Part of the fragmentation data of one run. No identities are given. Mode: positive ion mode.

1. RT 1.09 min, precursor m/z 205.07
intense | 205.07
faint | 203.05; 205.12; 100.84; 97.05; 158.08; 96.05; 144.07; 185.10; 132.01; 138.02; 154.28; 98.06; 187.07; 56.83; 94.38; 136.01; 147.04; 166.73; 142.09; 146.94; 189.05

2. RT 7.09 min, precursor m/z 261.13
intense | 261.13; 259.11
faint | 157.08; 190.09; 241.15; 86.71; 229.52; 77.62; 141.98; 133.96; 200.17; 139.45; 127.38; 75.86; 173.69; 116.07; 193.49; 243.17; 244.93; 173.06; 107.12; 144.00

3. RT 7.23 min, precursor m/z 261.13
intense | 261.13
faint | 175.09; 259.15; 53.79; 116.04; 164.06; 161.45; 131.53; 130.06; 221.09; 217.08; 221.03; 244.04; 199.92; 47.44; 204.00; 220.11; 174.12; 84.91; 147.99; 157.08; 158.08

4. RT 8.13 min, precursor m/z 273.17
intense | 273.17
faint | 271.15; 224.57; 155.07; 121.52; 165.21; 65.91; 174.51; 230.52; 234.96; 103.52; 121.94; 202.11; 219.09; 46.15; 147.40; 166.97; 236.94; 109.10; 126.06; 153.02; 208.98

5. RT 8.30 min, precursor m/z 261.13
intense | 261.13
faint | 244.93; 202.11; 230.11; 147.12; 77.28; 237.04; 198.40; 219.82; 140.03; 239.89; 196.51; 57.42; 185.36; 121.99; 126.09; 106.22; 154.01; 147.04; 171.11; 245.90; 259.10

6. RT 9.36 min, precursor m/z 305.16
intense | 305.16
faint | 245.90; 248.96; 237.06; 243.19; 96.15; 118.94; 209.87; 227.89; 265.94; 258.39; 215.04; 223.13; 250.11; 257.40; 260.93; 49.87; 264.90; 304.92; 202.97; 246.07; 261.09

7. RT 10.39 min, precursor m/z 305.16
intense | 305.16
faint | 208.14; 258.93; 269.11; 267.43; 62.32; 263.90; 303.24; 242.89; 156.45; 159.14; 155.08; 216.60; 235.98; 245.89; 260.63; 281.92; 247.02; 275.93; 276.89; 66.46; 94.73

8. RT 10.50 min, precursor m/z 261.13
intense | 261.13
faint | 258.28; 254.97; 238.93; 103.31; 167.48; 190.12; 229.97; 104.68; 148.01; 208.50; 134.66; 182.86; 228.25; 253.60; 261.03; 149.02; 188.96; 219.44; 176.98; 200.00; 216.94

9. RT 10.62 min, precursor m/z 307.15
intense | 305.16; 307.15
faint | 243.43; 214.03; 305.11; 247.14; 284.64; 120.89; 191.94; 82.40; 269.91; 271.79; 138.10; 202.07; 263.90; 209.07; 251.88; 283.87; 286.94; 85.35; 222.88; 302.41

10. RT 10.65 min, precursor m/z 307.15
intense | 305.16; 307.15
faint | 84.73; 80.40; 148.48; 255.64; 268.92; 285.61; 223.66; 146.07; 230.37; 303.79; 211.50; 285.05; 167.92; 276.05; 282.06; 305.22; 221.41; 118.50; 131.72; 249.14

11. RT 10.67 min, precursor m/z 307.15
intense | 307.15; 305.16
faint | 262.42; 257.93; 261.96; 47.49; 82.19; 238.64; 223.10; 245.89; 252.59; 257.90; 307.08; 127.33; 187.22; 219.05; 263.90; 305.10; 305.20; 122.05; 197.29; 200.45

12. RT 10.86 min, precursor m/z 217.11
intense | 217.10
faint | 91.78; 97.89; 118.94; 166.08; 173.95; 217.15; 215.13; 196.46; 211.71; 158.96; 110.52; 191.10; 168.02; 176.97

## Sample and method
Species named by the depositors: Microbial and fungal isolates from lichen
Acquired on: maXis
Sample: material: agar culture extract
Project: Lichen isolates
Repository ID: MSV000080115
